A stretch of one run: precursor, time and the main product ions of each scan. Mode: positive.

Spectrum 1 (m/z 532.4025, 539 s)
"Peak m/z","relative abundance"
"529.4208","100"
"530.4242","46"
"133.0892","30"
"89.0624","18"
"177.1168","12"
"124.0835","11"
"102.0705","11"
"80.0571","5"
"146.0972","4"
"87.0462","3"

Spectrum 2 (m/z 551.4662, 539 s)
"Peak m/z","relative abundance"
"169.1994","100"
"85.1041","83"
"89.0626","64"
"213.2268","52"
"71.0885","37"
"113.1353","35"
"133.0892","33"
"117.0940","31"
"99.1197","28"
"301.2815","26"
"127.1515","25"
"191.1324","17"
"170.2029","15"
"87.0470","14"

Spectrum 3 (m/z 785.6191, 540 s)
"Peak m/z","relative abundance"
"169.1991","100"
"89.0625","90"
"133.0892","87"
"177.1166","84"
"257.2541","73"
"213.2269","67"
"117.0940","66"
"301.2813","50"
"85.1039","45"
"113.1355","33"
"99.1197","25"
"221.1436","23"
"127.1514","22"
"71.0885","17"

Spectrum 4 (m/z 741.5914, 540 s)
"Peak m/z","relative abundance"
"89.0625","100"
"177.1165","96"
"257.2539","92"
"169.1995","90"
"133.0892","69"
"117.0939","59"
"213.2266","57"
"85.1040","44"
"301.2816","39"
"113.1357","30"
"99.1198","24"
"127.1512","20"
"131.1100","19"
"175.1372","16"

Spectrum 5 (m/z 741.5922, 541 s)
"Peak m/z","relative abundance"
"89.0627","100"
"177.1167","89"
"169.1996","88"
"257.2543","82"
"133.0892","67"
"117.0942","56"
"213.2269","55"
"85.1042","46"
"301.2818","36"
"113.1356","30"
"99.1198","25"
"127.1516","21"
"71.0886","19"
"258.2578","16"

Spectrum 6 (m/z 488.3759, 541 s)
"Peak m/z","relative abundance"
"133.0892","100"
"89.0626","57"
"177.1169","38"
"102.0704","34"
"124.0838","32"
"80.0571","14"
"146.0980","12"
"73.0313","11"
"85.1039","8"
"87.0480","8"
"117.0935","7"
"155.1042","7"
"221.1434","6"
"131.0742","6"

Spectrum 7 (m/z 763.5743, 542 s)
"Peak m/z","relative abundance"
"763.5750","100"
"763.9438","1"

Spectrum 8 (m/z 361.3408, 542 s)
"Peak m/z","relative abundance"
"85.1042","100"
"71.0884","61"
"113.1356","11"
"99.1194","9"
"59.0546","8"
"117.0950","7"
"86.1075","6"
"97.1033","5"
"83.0884","5"
"127.1512","4"
"72.0918","4"
"169.1992","4"
"57.0759","3"

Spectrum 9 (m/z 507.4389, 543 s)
"Peak m/z","relative abundance"
"89.0626","100"
"85.1040","30"
"147.1057","21"
"257.2548","20"
"131.1100","20"
"169.1994","16"
"87.0471","16"
"315.2978","15"
"71.0886","14"
"97.1043","9"
"113.1354","9"
"99.1198","7"
"117.0941","7"
"111.1200","7"

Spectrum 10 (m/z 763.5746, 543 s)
"Peak m/z","relative abundance"
"763.5750","100"
"763.9442","1"

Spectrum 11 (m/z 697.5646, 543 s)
"Peak m/z","relative abundance"
"169.1996","100"
"89.0626","73"
"213.2270","67"
"133.0894","65"
"117.0939","57"
"85.1040","53"
"301.2817","50"
"177.1166","45"
"257.2539","40"
"113.1355","31"
"99.1197","26"
"221.1441","23"
"175.1372","22"
"127.1515","22"

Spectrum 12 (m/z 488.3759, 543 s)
"Peak m/z","relative abundance"
"133.0893","100"
"89.0627","67"
"177.1160","40"
"102.0704","25"
"124.0842","23"
"73.0314","18"
"485.3929","18"
"80.0574","16"
"146.0974","13"
"87.0476","12"
"85.1039","11"
"486.3985","8"
"155.1022","8"
"134.0921","8"

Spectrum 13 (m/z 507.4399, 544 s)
"Peak m/z","relative abundance"
"89.0627","100"
"85.1042","32"
"131.1102","19"
"147.1057","18"
"71.0885","17"
"257.2545","16"
"169.2000","15"
"87.0470","15"
"315.2980","13"
"113.1358","9"
"97.1045","9"
"99.1199","8"
"111.1198","7"
"127.1514","6"

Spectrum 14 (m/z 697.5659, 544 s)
"Peak m/z","relative abundance"
"169.1997","100"
"89.0627","69"
"213.2271","65"
"133.0896","62"
"117.0942","50"
"85.1041","48"
"301.2816","47"
"177.1169","47"
"257.2545","39"
"113.1357","31"
"99.1200","25"
"221.1441","23"
"127.1516","20"
"71.0886","19"

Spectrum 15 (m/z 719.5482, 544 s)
"Peak m/z","relative abundance"
"719.5483","100"
"719.9064","1"

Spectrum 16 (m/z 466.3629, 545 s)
"Peak m/z","relative abundance"
"133.0896","100"
"89.0627","69"
"177.1170","30"
"102.0707","29"
"124.0839","23"
"73.0315","13"
"80.0574","13"
"240.2392","11"
"87.0469","11"
"85.1045","10"
"146.0977","9"
"134.0932","7"
"71.0883","5"
"58.0459","5"

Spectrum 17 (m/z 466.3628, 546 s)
"Peak m/z","relative abundance"
"133.0895","100"
"89.0630","62"
"177.1169","34"
"102.0708","29"
"124.0843","22"
"73.0318","13"
"87.0474","12"
"80.0575","12"
"240.2386","12"
"85.1043","11"
"146.0977","11"
"71.0882","9"
"134.0933","9"
"117.0944","7"

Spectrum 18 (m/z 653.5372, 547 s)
"Peak m/z","relative abundance"
"89.0626","100"
"177.1166","75"
"257.2538","65"
"169.1994","47"
"85.1042","40"
"117.0940","27"
"213.2265","25"
"131.1099","24"
"133.0894","21"
"113.1356","19"
"71.0885","17"
"99.1199","17"
"127.1518","13"
"258.2576","12"

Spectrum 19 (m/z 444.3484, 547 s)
"Peak m/z","relative abundance"
"133.0894","100"
"89.0623","71"
"177.1164","34"
"102.0707","25"
"124.0841","14"
"80.0572","11"
"73.0312","10"
"87.0473","10"
"85.1043","9"
"134.0925","8"
"58.0460","7"
"131.0738","6"
"146.0981","5"
"117.0950","5"

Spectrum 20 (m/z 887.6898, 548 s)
"Peak m/z","relative abundance"
"257.2540","100"
"169.1995","96"
"133.0894","90"
"177.1167","87"
"89.0626","81"
"213.2268","74"
"117.0942","72"
"301.2815","64"
"85.1041","35"
"113.1356","31"
"161.1216","28"
"221.1440","27"
"99.1198","24"
"127.1515","21"

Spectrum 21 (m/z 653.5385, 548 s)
"Peak m/z","relative abundance"
"89.0627","100"
"177.1169","71"
"257.2547","55"
"169.1998","43"
"85.1042","41"
"117.0942","23"
"131.1102","23"
"213.2271","21"
"133.0896","21"
"113.1356","20"
"71.0887","18"
"99.1198","16"
"127.1517","13"
"235.1605","10"

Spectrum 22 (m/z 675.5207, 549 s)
"Peak m/z","relative abundance"
"675.5212","100"
"675.8674","1"
"675.9584","1"

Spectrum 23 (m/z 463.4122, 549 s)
"Peak m/z","relative abundance"
"85.1044","100"
"169.1994","83"
"71.0886","46"
"103.0785","39"
"213.2275","33"
"271.2696","32"
"113.1357","32"
"99.1200","28"
"127.1510","22"
"117.0941","15"
"87.0829","15"
"170.2029","12"
"97.1041","11"
"111.1200","8"

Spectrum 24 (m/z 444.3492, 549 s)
"Peak m/z","relative abundance"
"133.0891","100"
"89.0626","82"
"177.1172","31"
"102.0703","24"
"124.0840","17"
"73.0311","14"
"85.1047","13"
"87.0471","11"
"80.0578","9"
"58.0461","7"
"111.0759","7"
"117.0951","6"
"71.0892","5"
"131.0744","5"

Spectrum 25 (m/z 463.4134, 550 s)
"Peak m/z","relative abundance"
"85.1043","100"
"169.2002","67"
"71.0886","50"
"103.0790","36"
"113.1361","30"
"99.1203","28"
"271.2706","25"
"213.2277","25"
"127.1520","20"
"87.0838","13"
"170.2038","10"
"97.1041","10"
"117.0949","9"
"111.1202","9"

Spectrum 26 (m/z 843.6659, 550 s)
"Peak m/z","relative abundance"
"169.2000","100"
"257.2551","92"
"133.0898","81"
"177.1172","80"
"213.2275","75"
"89.0629","73"
"117.0945","66"
"301.2827","63"
"85.1043","34"
"113.1360","30"
"221.1447","26"
"99.1201","23"
"127.1519","22"
"161.1217","20"

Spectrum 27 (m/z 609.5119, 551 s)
"Peak m/z","relative abundance"
"169.2001","100"
"213.2276","61"
"85.1043","50"
"89.0629","40"
"301.2826","36"
"113.1360","32"
"117.0944","31"
"133.0897","26"
"99.1201","22"
"127.1519","21"
"71.0887","19"
"191.1333","17"
"175.1380","15"
"257.2547","15"

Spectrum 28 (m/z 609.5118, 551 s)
"Peak m/z","relative abundance"
"169.2001","100"
"213.2275","65"
"85.1044","50"
"89.0630","41"
"301.2825","39"
"113.1361","31"
"117.0945","30"
"133.0898","26"
"99.1202","24"
"127.1519","21"
"71.0888","21"
"191.1332","17"
"257.2552","15"
"175.1379","14"

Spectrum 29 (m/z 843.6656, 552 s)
"Peak m/z","relative abundance"
"169.2000","100"
"257.2552","86"
"89.0630","78"
"133.0898","78"
"177.1174","76"
"213.2276","74"
"117.0945","62"
"301.2829","61"
"85.1044","37"
"113.1360","30"
"221.1449","26"
"99.1202","23"
"127.1516","21"
"161.1221","18"

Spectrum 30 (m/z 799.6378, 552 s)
"Peak m/z","relative abundance"
"257.2552","100"
"169.2002","86"
"177.1174","81"
"89.0629","79"
"213.2276","61"
"133.0898","59"
"117.0946","56"
"301.2827","46"
"85.1045","37"
"113.1358","29"
"99.1203","22"
"127.1521","19"
"258.2584","19"
"175.1382","18"

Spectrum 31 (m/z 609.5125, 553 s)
"Peak m/z","relative abundance"
"169.2001","100"
"85.1044","59"
"213.2276","58"
"89.0629","43"
"301.2825","36"
"113.1359","34"
"117.0945","29"
"133.0898","26"
"99.1202","26"
"71.0887","24"
"127.1518","23"
"191.1334","16"
"257.2553","14"
"170.2032","13"

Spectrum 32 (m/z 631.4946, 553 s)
"Peak m/z","relative abundance"
"631.4952","100"
"631.8296","1"
"631.9182","1"

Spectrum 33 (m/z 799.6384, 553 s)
"Peak m/z","relative abundance"
"257.2552","100"
"169.2002","90"
"177.1175","83"
"89.0630","81"
"213.2277","60"
"133.0899","59"
"117.0946","56"
"301.2826","45"
"85.1044","36"
"113.1360","28"
"99.1202","22"
"258.2584","20"
"127.1518","19"
"161.1219","17"

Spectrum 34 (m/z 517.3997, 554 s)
"Peak m/z","relative abundance"
"133.0898","100"
"89.0629","56"
"177.1170","39"
"102.0711","34"
"124.0844","29"
"80.0575","13"
"146.0981","13"
"73.0318","11"
"155.1046","9"
"87.0475","8"
"85.1045","7"
"134.0925","6"
"117.0949","6"
"221.1449","5"

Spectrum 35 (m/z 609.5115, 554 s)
"Peak m/z","relative abundance"
"169.1999","100"
"85.1042","68"
"213.2274","56"
"89.0629","51"
"113.1359","38"
"301.2822","33"
"117.0944","30"
"99.1200","29"
"133.0897","29"
"71.0886","29"
"127.1517","25"
"191.1332","16"
"257.2545","14"
"170.2034","13"

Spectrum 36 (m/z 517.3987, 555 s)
"Peak m/z","relative abundance"
"133.0896","100"
"89.0627","57"
"177.1173","36"
"102.0706","31"
"124.0845","29"
"80.0574","12"
"85.1044","11"
"73.0312","10"
"146.0975","9"
"155.1034","8"
"87.0475","8"
"111.0763","7"
"221.1439","6"
"134.0941","6"

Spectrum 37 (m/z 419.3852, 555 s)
"Peak m/z","relative abundance"
"85.1044","100"
"89.0630","69"
"71.0887","44"
"117.0950","21"
"97.1050","14"
"83.0889","13"
"113.1367","13"
"87.0469","12"
"59.0532","11"
"99.1197","11"
"147.1058","10"
"127.1528","10"
"69.0732","8"
"111.1194","8"

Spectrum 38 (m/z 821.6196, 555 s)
"Peak m/z","relative abundance"
"821.6201","100"

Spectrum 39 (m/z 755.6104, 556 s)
"Peak m/z","relative abundance"
"169.2001","100"
"213.2276","76"
"89.0629","67"
"301.2826","63"
"133.0898","59"
"117.0944","53"
"257.2551","48"
"177.1172","43"
"85.1042","43"
"113.1360","31"
"221.1446","26"
"99.1201","25"
"175.1382","22"
"127.1519","21"

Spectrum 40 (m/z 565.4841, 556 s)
"Peak m/z","relative abundance"
"89.0629","100"
"257.2548","37"
"315.2985","32"
"85.1042","30"
"131.1105","29"
"147.1059","27"
"169.1999","24"
"87.0471","13"
"117.0946","13"
"71.0888","12"
"113.1360","11"
"213.2276","10"
"99.1201","9"
"97.1042","9"

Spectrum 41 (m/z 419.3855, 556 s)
"Peak m/z","relative abundance"
"85.1042","100"
"71.0887","45"
"117.0945","27"
"89.0629","11"
"169.2005","11"
"59.0546","11"
"113.1362","10"
"97.1048","9"
"127.1506","8"
"99.1195","8"
"227.2428","8"
"86.1077","8"
"111.1200","7"
"285.2841","5"

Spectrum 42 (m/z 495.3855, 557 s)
"Peak m/z","relative abundance"
"133.0897","100"
"89.0628","61"
"177.1173","36"
"102.0710","28"
"124.0843","24"
"73.0312","10"
"87.0472","10"
"80.0575","10"
"85.1049","8"
"146.0979","7"
"134.0927","7"
"155.1033","6"
"117.0934","6"
"71.0884","6"

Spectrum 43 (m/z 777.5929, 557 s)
"Peak m/z","relative abundance"
"777.5930","100"
"777.9652","1"

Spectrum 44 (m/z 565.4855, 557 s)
"Peak m/z","relative abundance"
"89.0631","100"
"257.2553","32"
"85.1046","30"
"315.2992","28"
"131.1106","25"
"147.1060","24"
"169.2002","20"
"71.0889","14"
"87.0475","13"
"113.1363","11"
"117.0947","9"
"99.1202","9"
"97.1048","9"
"213.2281","8"

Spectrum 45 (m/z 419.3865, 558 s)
"Peak m/z","relative abundance"
"85.1045","100"
"71.0890","52"
"117.0945","20"
"113.1360","12"
"99.1201","12"
"169.2010","10"
"86.1078","8"
"127.1526","7"
"59.0540","7"
"227.2428","6"
"97.1046","5"
"111.1205","5"
"285.2881","4"
"72.0915","4"

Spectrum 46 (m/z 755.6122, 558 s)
"Peak m/z","relative abundance"
"169.2005","100"
"213.2280","71"
"89.0632","59"
"301.2833","58"
"133.0901","54"
"117.0949","46"
"257.2555","45"
"177.1178","41"
"85.1046","39"
"113.1363","30"
"221.1452","24"
"99.1203","23"
"127.1521","20"
"175.1386","18"

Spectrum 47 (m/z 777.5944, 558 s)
"Peak m/z","relative abundance"
"777.5949","100"
"777.9674","1"

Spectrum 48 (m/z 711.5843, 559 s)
"Peak m/z","relative abundance"
"257.2553","100"
"89.0631","86"
"177.1176","80"
"169.2004","59"
"213.2278","34"
"85.1044","34"
"117.0946","29"
"131.1105","29"
"113.1361","23"
"133.0900","21"
"258.2591","19"
"301.2829","18"
"99.1202","17"
"175.1379","15"

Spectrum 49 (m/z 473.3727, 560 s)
"Peak m/z","relative abundance"
"133.0903","100"
"89.0633","61"
"177.1175","32"
"102.0713","19"
"124.0845","18"
"80.0578","10"
"73.0318","9"
"87.0474","8"
"85.1045","7"
"134.0945","7"
"146.0968","7"
"155.1035","6"
"111.0759","5"
"71.0897","4"

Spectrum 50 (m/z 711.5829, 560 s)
"Peak m/z","relative abundance"
"89.0629","100"
"257.2548","96"
"177.1171","83"
"169.2000","59"
"85.1044","40"
"213.2274","33"
"131.1103","30"
"117.0943","28"
"113.1360","24"
"133.0897","21"
"99.1200","18"
"258.2583","18"
"301.2820","17"
"127.1519","16"

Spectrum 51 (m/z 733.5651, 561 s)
"Peak m/z","relative abundance"
"733.5653","100"
"733.9268","1"

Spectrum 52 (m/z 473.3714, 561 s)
"Peak m/z","relative abundance"
"133.0895","100"
"89.0630","72"
"177.1173","36"
"102.0709","23"
"124.0841","22"
"73.0320","14"
"80.0574","13"
"87.0472","10"
"134.0930","8"
"131.0742","7"
"221.1443","6"
"85.1047","6"
"146.0982","5"
"117.0956","5"

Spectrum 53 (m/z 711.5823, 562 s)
"Peak m/z","relative abundance"
"89.0629","100"
"257.2548","87"
"177.1172","82"
"169.2000","56"
"85.1043","39"
"131.1103","31"
"213.2272","30"
"117.0945","25"
"113.1359","24"
"133.0896","21"
"99.1200","18"
"258.2581","17"
"71.0888","17"
"127.1519","16"

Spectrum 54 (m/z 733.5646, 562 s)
"Peak m/z","relative abundance"
"733.5651","100"
"733.9263","1"
"734.0203","1"

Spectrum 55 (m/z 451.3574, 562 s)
"Peak m/z","relative abundance"
"133.0896","100"
"89.0629","56"
"177.1173","27"
"102.0708","19"
"87.0471","11"
"124.0844","11"
"73.0313","11"
"85.1039","11"
"80.0567","10"
"117.0941","8"
"134.0922","8"
"58.0468","5"
"221.1453","5"
"71.0881","5"

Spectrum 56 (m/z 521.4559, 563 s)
"Peak m/z","relative abundance"
"169.1999","100"
"85.1042","99"
"271.2704","63"
"213.2271","51"
"103.0783","47"
"71.0887","40"
"113.1360","36"
"99.1199","30"
"127.1518","29"
"117.0943","25"
"87.0837","17"
"170.2036","16"
"329.3138","14"
"272.2750","13"

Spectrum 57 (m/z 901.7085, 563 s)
"Peak m/z","relative abundance"
"169.1998","100"
"257.2547","98"
"213.2274","79"
"301.2822","76"
"133.0895","75"
"177.1171","74"
"89.0628","73"
"117.0944","67"
"85.1042","33"
"113.1358","30"
"221.1443","29"
"99.1199","22"
"161.1218","21"
"127.1516","20"

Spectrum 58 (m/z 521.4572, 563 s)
"Peak m/z","relative abundance"
"85.1044","100"
"169.2001","91"
"271.2714","54"
"103.0789","51"
"213.2275","44"
"71.0888","44"
"113.1361","41"
"99.1202","33"
"127.1518","29"
"117.0946","20"
"87.0839","19"
"170.2034","15"
"97.1045","13"
"272.2751","12"

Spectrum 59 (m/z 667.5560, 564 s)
"Peak m/z","relative abundance"
"169.2002","100"
"213.2278","69"
"301.2827","52"
"85.1044","40"
"89.0630","31"
"117.0946","31"
"113.1360","30"
"133.0896","23"
"99.1203","22"
"127.1521","21"
"257.2553","19"
"175.1381","19"
"191.1339","17"
"170.2036","14"

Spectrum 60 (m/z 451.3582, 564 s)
"Peak m/z","relative abundance"
"133.0900","100"
"89.0624","81"
"177.1175","25"
"102.0710","19"
"85.1040","14"
"124.0839","13"
"73.0318","12"
"87.0479","9"
"134.0945","8"
"117.0942","7"
"80.0574","7"
"111.0763","6"
"71.0888","6"
"131.0737","5"

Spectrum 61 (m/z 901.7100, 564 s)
"Peak m/z","relative abundance"
"169.2001","100"
"257.2550","96"
"213.2277","78"
"89.0630","78"
"133.0898","77"
"177.1172","76"
"301.2830","72"
"117.0945","70"
"85.1044","34"
"113.1362","32"
"221.1449","26"
"99.1201","23"
"127.1520","22"
"161.1220","22"

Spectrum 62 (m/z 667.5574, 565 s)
"Peak m/z","relative abundance"
"169.2007","100"
"213.2283","68"
"85.1046","49"
"301.2834","46"
"89.0631","38"
"113.1363","34"
"117.0949","31"
"99.1203","27"
"133.0903","24"
"127.1524","23"
"71.0889","21"
"257.2559","18"
"191.1341","18"
"175.1388","17"

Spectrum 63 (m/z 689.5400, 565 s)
"Peak m/z","relative abundance"
"689.5403","100"
"689.8904","1"

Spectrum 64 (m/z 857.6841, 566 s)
"Peak m/z","relative abundance"
"257.2557","100"
"169.2006","79"
"177.1177","66"
"89.0631","64"
"213.2280","56"
"133.0901","48"
"301.2833","48"
"117.0949","48"
"85.1047","28"
"113.1363","24"
"99.1203","19"
"258.2589","19"
"127.1523","18"
"175.1383","16"

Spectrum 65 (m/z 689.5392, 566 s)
"Peak m/z","relative abundance"
"689.5394","100"
"689.8895","1"
"689.9807","1"

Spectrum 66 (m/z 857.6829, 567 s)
"Peak m/z","relative abundance"
"257.2554","100"
"169.2004","76"
"177.1176","66"
"89.0630","65"
"213.2280","57"
"133.0899","49"
"301.2831","48"
"117.0946","45"
"85.1044","28"
"113.1360","25"
"99.1203","19"
"258.2588","18"
"127.1521","17"
"131.1107","16"

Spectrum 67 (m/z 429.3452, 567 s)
"Peak m/z","relative abundance"
"133.0900","100"
"89.0630","81"
"177.1173","45"
"80.0564","13"
"102.0707","12"
"87.0665","12"
"73.0316","11"
"87.0485","11"
"109.0787","9"
"117.0943","9"
"134.0953","8"
"90.0661","8"
"131.0938","6"
"178.1214","6"

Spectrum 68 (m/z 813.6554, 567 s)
"Peak m/z","relative abundance"
"169.2002","100"
"213.2279","85"
"301.2828","82"
"257.2553","58"
"117.0947","52"
"89.0629","51"
"133.0899","51"
"177.1173","39"
"85.1044","32"
"113.1360","28"
"221.1451","28"
"175.1380","25"
"99.1201","23"
"127.1520","19"

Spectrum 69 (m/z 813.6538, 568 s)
"Peak m/z","relative abundance"
"169.2000","100"
"301.2826","80"
"213.2275","79"
"89.0629","56"
"257.2549","54"
"133.0898","53"
"117.0944","51"
"177.1172","39"
"85.1044","35"
"113.1359","30"
"221.1447","28"
"175.1379","23"
"99.1200","23"
"127.1519","20"

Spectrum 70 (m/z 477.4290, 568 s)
"Peak m/z","relative abundance"
"89.0628","100"
"85.1045","60"
"71.0889","27"
"147.1048","13"
"87.0469","13"
"99.1209","13"
"131.1095","12"
"285.2887","11"
"97.1049","11"
"111.1207","8"
"117.0951","8"
"343.3279","8"
"113.1344","8"
"127.1513","7"

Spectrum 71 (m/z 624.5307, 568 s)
"Peak m/z","relative abundance"
"89.0628","100"
"257.2549","57"
"315.2986","52"
"131.1102","36"
"147.1058","34"
"622.0463","33"
"169.1999","30"
"85.1043","28"
"117.0944","16"
"113.1357","15"
"213.2276","14"
"87.0475","12"
"258.2582","12"
"71.0889","12"

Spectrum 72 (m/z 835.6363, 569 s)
"Peak m/z","relative abundance"
"835.6373","100"
"836.0240","1"

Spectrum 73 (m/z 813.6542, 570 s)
"Peak m/z","relative abundance"
"169.1999","100"
"213.2276","76"
"301.2825","73"
"89.0629","56"
"133.0896","51"
"257.2548","51"
"117.0944","48"
"177.1172","38"
"85.1044","36"
"113.1359","30"
"221.1445","26"
"99.1200","24"
"175.1379","21"
"127.1516","21"

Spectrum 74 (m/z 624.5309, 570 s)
"Peak m/z","relative abundance"
"89.0628","100"
"257.2547","57"
"315.2982","51"
"131.1103","36"
"147.1056","33"
"85.1043","29"
"169.1999","29"
"117.0944","14"
"113.1357","14"
"71.0887","13"
"213.2273","13"
"87.0472","12"
"316.3016","12"
"258.2584","11"

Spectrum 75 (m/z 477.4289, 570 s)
"Peak m/z","relative abundance"
"89.0628","100"
"85.1042","77"
"71.0884","45"
"117.0941","22"
"87.0479","17"
"113.1355","14"
"285.2860","14"
"133.0893","13"
"131.1103","12"
"147.1059","11"
"99.1201","11"
"227.2424","9"
"97.1044","9"
"111.1204","9"

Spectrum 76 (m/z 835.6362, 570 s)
"Peak m/z","relative abundance"
"835.6364","100"

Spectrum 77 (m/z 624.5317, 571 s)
"Peak m/z","relative abundance"
"89.0630","100"
"257.2552","49"
"315.2989","43"
"131.1105","35"
"147.1058","31"
"85.1045","29"
"169.2002","26"
"113.1361","14"
"71.0889","13"
"87.0473","13"
"117.0947","12"
"213.2277","11"
"99.1201","10"
"258.2585","10"

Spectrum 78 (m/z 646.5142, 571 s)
"Peak m/z","relative abundance"
"645.5117","100"
"646.5148","57"
"645.8498","2"
"646.2311","2"
"645.9388","1"
"646.8466","1"

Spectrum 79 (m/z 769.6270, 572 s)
"Peak m/z","relative abundance"
"257.2552","100"
"89.0629","67"
"177.1175","62"
"169.2002","50"
"213.2276","30"
"131.1106","26"
"117.0945","25"
"85.1045","25"
"258.2588","20"
"301.2829","20"
"113.1363","19"
"133.0900","16"
"235.1610","14"
"175.1381","14"

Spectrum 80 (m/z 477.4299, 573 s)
"Peak m/z","relative abundance"
"85.1044","100"
"71.0888","50"
"117.0948","34"
"99.1203","18"
"169.2005","17"
"113.1359","15"
"133.0901","12"
"285.2879","12"
"227.2434","12"
"127.1519","10"
"59.0538","9"
"86.1082","8"
"89.0625","7"
"97.1047","7"

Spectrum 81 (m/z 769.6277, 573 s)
"Peak m/z","relative abundance"
"257.2554","100"
"89.0631","68"
"177.1176","61"
"169.2003","48"
"213.2279","30"
"131.1107","26"
"85.1045","24"
"117.0945","22"
"258.2588","19"
"301.2830","18"
"113.1362","18"
"133.0900","15"
"99.1203","14"
"235.1610","14"

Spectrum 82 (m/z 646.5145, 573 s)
"Peak m/z","relative abundance"
"645.5118","100"
"646.5150","44"
"645.8502","1"
"646.2312","1"
"646.8466","1"
"645.9389","1"

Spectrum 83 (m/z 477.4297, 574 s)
"Peak m/z","relative abundance"
"85.1045","100"
"71.0889","52"
"117.0947","31"
"113.1359","14"
"169.1996","13"
"99.1200","12"
"227.2443","11"
"285.2878","9"
"97.1047","9"
"127.1520","9"
"86.1080","8"
"59.0539","8"
"133.0898","8"
"89.0627","5"

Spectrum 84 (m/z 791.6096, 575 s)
"Peak m/z","relative abundance"
"791.6102","100"
"791.9865","1"

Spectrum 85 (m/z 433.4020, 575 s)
"Peak m/z","relative abundance"
"85.1042","100"
"71.0888","44"
"197.2326","31"
"141.1691","24"
"103.0786","22"
"127.1527","20"
"113.1356","19"
"97.1039","18"
"155.1846","18"
"99.1203","15"
"83.0890","13"
"111.1208","11"
"86.1073","8"
"299.3039","8"

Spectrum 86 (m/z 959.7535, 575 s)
"Peak m/z","relative abundance"
"257.2553","100"
"169.2003","87"
"213.2276","76"
"301.2828","75"
"133.0898","65"
"177.1173","64"
"117.0946","61"
"89.0630","60"
"85.1045","28"
"113.1359","27"
"221.1447","27"
"175.1382","22"
"99.1203","22"
"161.1219","20"

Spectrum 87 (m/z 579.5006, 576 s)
"Peak m/z","relative abundance"
"169.2003","100"
"85.1044","97"
"271.2710","86"
"213.2276","56"
"103.0790","52"
"113.1358","45"
"71.0889","41"
"117.0943","38"
"99.1200","36"
"127.1518","34"
"329.3146","33"
"89.0630","25"
"197.2318","23"
"133.0898","21"

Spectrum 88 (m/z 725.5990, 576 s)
"Peak m/z","relative abundance"
"169.2001","100"
"213.2276","78"
"301.2827","68"
"85.1045","33"
"117.0945","29"
"113.1360","28"
"89.0630","27"
"175.1381","22"
"257.2554","22"
"133.0898","21"
"99.1202","20"
"127.1519","19"
"191.1334","18"
"359.3264","14"

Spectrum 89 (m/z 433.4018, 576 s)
"Peak m/z","relative abundance"
"85.1045","100"
"71.0887","35"
"99.1209","22"
"197.2334","21"
"103.0795","17"
"127.1527","16"
"113.1351","15"
"141.1688","15"
"97.1038","14"
"111.1210","12"
"155.1837","11"
"83.0877","8"
"86.1085","6"
"299.3057","6"

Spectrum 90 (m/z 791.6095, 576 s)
"Peak m/z","relative abundance"
"791.6100","100"

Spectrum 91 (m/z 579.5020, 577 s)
"Peak m/z","relative abundance"
"169.2003","100"
"85.1045","91"
"271.2716","78"
"213.2277","55"
"103.0789","50"
"113.1361","45"
"71.0888","40"
"99.1203","37"
"127.1520","32"
"329.3152","26"
"117.0948","24"
"87.0838","20"
"272.2752","15"
"197.2325","14"

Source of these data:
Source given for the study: food metagenome
Mass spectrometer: maXis
Preparation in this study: Standard ethanol extraction of liquid foods; C18 reversed-phase UHPLC on a Bruker maXis Impact, positive polarity data-dependent MS/MS.
Study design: Untargeted LC-MS/MS metabolomics of non-fermented liquid foods and beverages such as sauces, juices, milks and sodas, from the Global FoodOmics project. Samples are ethanol extracts of diverse food items, with blanks and a standard mix as controls.
Method: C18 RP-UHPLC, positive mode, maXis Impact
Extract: ethanol
Project: GFOP - Food - Plate8 normalLQ
Accession: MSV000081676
